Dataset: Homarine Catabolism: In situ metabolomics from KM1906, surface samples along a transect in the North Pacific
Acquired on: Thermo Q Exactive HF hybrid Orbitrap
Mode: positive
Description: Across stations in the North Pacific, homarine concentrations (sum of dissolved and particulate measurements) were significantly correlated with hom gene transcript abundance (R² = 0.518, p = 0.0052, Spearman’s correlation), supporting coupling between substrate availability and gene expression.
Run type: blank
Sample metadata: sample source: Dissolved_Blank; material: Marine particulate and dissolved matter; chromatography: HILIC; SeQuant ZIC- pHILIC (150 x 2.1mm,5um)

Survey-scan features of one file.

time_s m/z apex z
172 195.123 2.4e4 -
173 164.136 3.7e4 -
173 315.191 3.4e4 -
173 176.059 3.2e4 -
173 151.050 2.2e4 -
174 112.062 9.2e4 -
174 236.082 4.3e4 -
174 333.043 3.5e4 -
174 167.090 3.3e4 -
174 317.093 2.0e4 -
175 137.035 4.2e4 -
175 250.051 3.3e4 -
175 84.081 2.9e4 -
175 133.105 2.8e4 -
175 128.144 2.6e4 -
175 153.091 2.4e4 -
175 219.077 2.4e4 -
175 240.085 2.1e4 -
175 144.081 2.0e4 -
175 388.036 1.8e4 -
176 195.088 3.0e4 -
176 85.052 2.9e4 -
176 384.359 2.8e4 -
176 219.047 2.5e4 -
176 190.098 2.1e4 -
177 191.053 7.1e4 -
177 235.081 3.2e4 -
177 82.066 2.4e4 -
177 240.066 2.0e4 -
177 96.056 1.0e5 -
177 131.076 6.8e4 -
177 367.094 5.3e4 -
178 77.039 3.2e4 -
178 142.086 2.5e4 -
178 304.248 2.1e4 -
179 273.127 6.1e4 -
179 186.186 3.3e4 -
179 288.113 2.7e4 -
179 117.103 2.7e4 -
179 112.059 2.6e4 -
179 536.166 2.5e4 -
179 167.107 2.5e4 -
179 169.122 1.9e4 -
180 128.071 2.7e4 -
180 179.064 2.5e4 -
180 149.117 2.1e4 -
181 315.191 3.4e4 -
181 211.108 2.4e4 -
182 163.058 5.5e4 -
182 313.997 5.4e4 -
182 318.028 4.8e4 -
182 158.060 2.9e4 -
182 60.058 2.6e4 -
182 132.121 2.4e4 -
182 93.058 2.2e4 -
182 124.112 1.8e4 -
183 141.114 7.6e4 -
183 193.061 3.1e4 -
183 137.108 2.2e4 -
183 107.086 1.9e4 -
184 122.060 7.2e4 -
184 313.177 2.8e4 -
184 256.166 2.4e4 -
184 314.148 1.9e4 -
185 136.022 4.8e4 -
185 227.319 2.6e4 -
185 193.095 2.0e4 -
185 121.076 1.9e4 -
185 206.081 1.8e4 -
185 153.057 1.6e4 -
186 101.080 1.8e4 -
187 93.022 4.7e4 -
187 254.093 2.0e4 -
187 142.004 1.7e4 -
187 358.235 1.7e4 -
187 187.127 3.1e4 -
187 388.212 2.9e4 -
187 155.118 2.8e4 -
187 125.083 1.9e4 -
187 339.088 1.9e4 -
187 71.050 1.7e4 -
188 84.057 2.5e4 -
188 150.027 2.5e4 -
188 257.056 2.1e4 -
188 225.135 2.1e4 -
189 149.054 2.8e4 -
189 475.298 2.4e4 -
189 141.066 2.2e4 -
189 203.045 2.1e4 -
189 259.072 2.1e4 -
189 161.032 2.0e4 -
189 521.359 2.0e4 -
190 141.114 8.5e4 -
190 113.079 2.9e4 -
190 181.123 2.2e4 -
190 172.051 2.2e4 -
190 281.092 2.2e4 -
190 680.480 2.1e4 -
190 232.061 1.8e4 -
190 230.065 1.7e4 -
190 233.056 1.7e4 -
191 136.051 4.8e4 -
191 242.045 3.8e4 -
191 219.077 2.5e4 -
191 273.254 2.2e4 -
191 493.328 2.2e4 -
191 178.061 2.0e4 -
191 208.935 1.8e4 -
192 212.033 2.7e4 -
192 91.051 2.5e4 -
192 73.066 2.1e4 -
192 100.040 2.0e4 -
192 128.107 1.7e4 -
193 126.055 1.0e5 -
193 156.045 7.7e4 -
193 186.113 2.4e4 -
193 88.096 2.1e4 -
193 140.082 1.9e4 -
193 82.066 1.7e4 -
193 151.097 1.6e4 -
194 174.066 1.0e5 -
194 217.069 4.2e4 -
194 360.181 2.6e4 -
194 93.058 2.0e4 -
194 388.036 1.9e4 -
194 227.201 1.8e4 -
194 186.186 1.7e4 -
195 244.264 3.7e4 -
195 147.063 2.6e4 -
196 181.061 2.6e4 -
196 191.111 2.2e4 -
198 153.077 1.7e4 -
198 153.066 9.6e4 -
198 343.154 1.8e4 -
199 84.058 2.7e4 -
199 243.207 1.9e4 -
199 178.123 1.7e4 -
199 382.878 1.6e4 -
200 185.032 3.2e4 -
200 259.072 2.4e4 -
200 156.102 2.2e4 -
200 256.080 1.9e4 -
200 125.082 1.8e4 -
200 107.086 1.8e4 -
201 113.071 4.1e4 -
201 399.891 1.8e4 -
202 167.107 1.8e4 -
202 297.042 1.8e4 -
203 91.051 2.2e4 -
204 108.045 8.0e4 -
204 187.070 2.5e4 -
204 203.045 2.0e4 -
205 136.062 2.1e4 -
206 151.050 8.0e4 -
206 164.054 6.1e4 -
206 227.315 2.4e4 -
206 210.124 2.2e4 -
206 157.097 2.0e4 -
206 709.516 2.0e4 -
206 89.060 1.8e4 -
206 137.108 1.8e4 -
206 401.887 1.7e4 -
206 149.117 1.6e4 -
207 240.066 4.2e4 -
207 209.112 3.3e4 -
207 244.061 2.3e4 -
207 273.254 2.2e4 -
207 121.053 1.8e4 -
207 338.056 1.6e4 -
208 180.077 5.9e4 -
208 188.046 2.5e4 -
208 283.072 2.5e4 -
208 304.248 1.8e4 -
209 179.045 4.3e4 -
209 160.133 2.0e4 -
209 157.170 1.6e4 -
210 127.059 3.3e4 -
210 206.045 3.2e4 -
210 155.082 3.1e4 -
210 97.992 2.1e4 -
210 138.092 1.9e4 -
210 262.144 1.8e4 -
210 230.056 1.6e4 -
210 84.058 2.3e4 -
210 244.072 2.3e4 -
210 112.087 2.0e4 -
210 60.058 1.7e4 -
211 130.006 6.9e4 -
211 222.066 2.2e4 -
211 132.121 1.6e4 -
212 134.072 5.4e4 -
212 236.952 2.6e4 -
212 265.061 2.2e4 -
212 358.234 1.7e4 -
212 318.300 1.6e4 -
212 265.098 1.6e4 -
212 155.107 1.6e4 -
213 172.097 2.1e4 -
214 176.054 3.0e4 -
214 225.135 2.6e4 -
